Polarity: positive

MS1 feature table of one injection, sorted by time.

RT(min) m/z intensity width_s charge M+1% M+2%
3.72 913.402 4.3e3 2 2 86 -
3.72 913.659 4.2e3 2 - - -
3.72 863.118 3.3e3 5 - - -
3.73 904.415 2.8e3 3 - - -
3.73 729.846 2.6e3 2 - - -
3.74 199.188 3.4e3 17 - - -
3.74 275.019 3.6e3 1 - - -
3.74 782.566 3.4e3 5 - - -
3.75 337.226 1.2e4 2 1 21 -
3.75 239.966 7.4e3 3 - - -
3.76 326.084 4.8e3 3 - - -
3.76 264.121 3.9e3 2 - - -
3.77 257.975 5.0e3 3 - - -
3.77 236.999 2.9e3 15 - - -
3.77 274.965 2.5e3 5 - - -
3.77 914.094 6.6e3 3 - - -
3.77 761.912 6.3e3 3 - - -
3.77 913.889 6.0e3 3 - - -
3.77 762.246 4.2e3 3 - - -
3.77 710.350 3.4e3 2 - - -
3.78 239.969 7.8e3 3 - - -
3.78 914.286 6.1e3 2 - - -
3.78 761.744 5.4e3 3 3 103 -
3.78 914.495 5.3e3 2 - - -
3.78 762.091 5.2e3 4 - - -
3.78 809.601 3.5e3 3 - - -
3.78 124.086 3.5e3 59 - - -
3.78 61.007 2.7e3 95 - - -
3.78 761.583 5.7e3 5 3 99 -
3.78 219.896 2.5e3 46 - - -
3.79 401.115 3.2e3 2 - - -
3.79 208.943 2.6e3 89 - - -
3.80 282.907 2.8e3 5 - - -
3.80 126.993 2.4e3 3 - - -
3.82 204.174 3.1e3 2 - - -
3.83 676.799 7.9e3 3 2 78 -
3.83 409.120 7.0e3 2 - - -
3.83 657.824 6.0e3 2 2 70 -
3.83 668.810 3.6e3 2 - - -
3.83 387.137 1.5e4 3 1 22 -
3.83 272.936 6.9e3 2 - - -
3.84 315.177 2.5e3 2 - - -
3.85 766.623 3.8e3 3 - - -
3.85 787.606 3.2e3 4 - - -
3.85 950.563 1.2e4 3 - - -
3.85 950.714 1.2e4 4 - - -
3.85 950.868 8.7e3 4 - - -
3.85 361.200 4.3e3 2 - - -
3.85 863.126 2.9e3 3 - - -
3.86 257.979 3.9e3 3 - - -
3.86 955.161 3.0e3 2 - - -
3.87 765.249 7.8e3 3 - - -
3.87 272.933 6.2e3 9 - - -
3.87 951.035 4.4e3 4 - - -
3.87 902.754 3.4e3 2 - - -
3.87 953.327 3.3e3 3 - - -
3.87 998.814 5.1e3 3 - - -
3.87 902.444 3.6e3 2 - - -
3.87 734.566 3.3e3 5 - - -
3.88 761.586 4.7e3 2 - - -
3.88 782.565 5.2e3 5 - - -
3.89 920.138 3.8e3 3 - - -
3.90 723.256 1.2e4 2 - - -
3.90 678.790 2.4e3 3 - - -
3.90 834.294 1.1e4 2 - - -
3.90 985.795 4.4e3 3 - - -
3.90 678.368 3.9e3 4 - - -
3.91 775.059 9.9e3 4 - - -
3.91 678.181 8.7e3 2 - - -
3.91 401.358 1.2e4 1 - - -
3.91 638.284 5.1e3 3 - - -
3.91 423.135 5.0e3 2 - - -
3.91 761.598 4.9e3 2 - - -
3.91 178.032 4.0e3 1 - - -
3.91 783.577 3.9e3 4 - - -
3.91 150.036 3.9e3 2 - - -
3.92 678.114 7.8e3 4 - - -
3.92 986.161 4.3e3 3 - - -
3.93 834.444 1.4e4 3 - - -
3.93 946.276 4.6e3 2 - - -
3.93 341.132 1.9e4 2 1 21 -
3.93 774.984 1.2e4 3 - - -
3.93 683.340 6.2e3 3 - - -
3.94 834.367 1.5e4 3 - - -
3.94 986.062 4.3e3 3 - - -
3.95 786.020 7.2e3 2 - - -
3.95 802.317 3.9e3 2 - - -
3.96 723.389 1.1e4 8 - - -
3.96 761.594 6.9e3 11 - - -
3.96 962.579 5.5e3 3 - - -
3.96 722.055 3.5e3 3 - - -
3.96 678.307 6.0e3 3 - - -
3.96 257.979 3.5e3 3 - - -
3.96 399.770 3.1e3 23 - - -
3.97 631.302 1.3e4 2 - - -
3.97 891.059 1.2e4 3 - - -
3.97 740.079 4.8e3 5 - - -
3.97 606.169 4.4e3 3 - - -
3.97 786.599 9.4e3 22 1 48 -
3.97 631.382 9.1e3 4 - - -
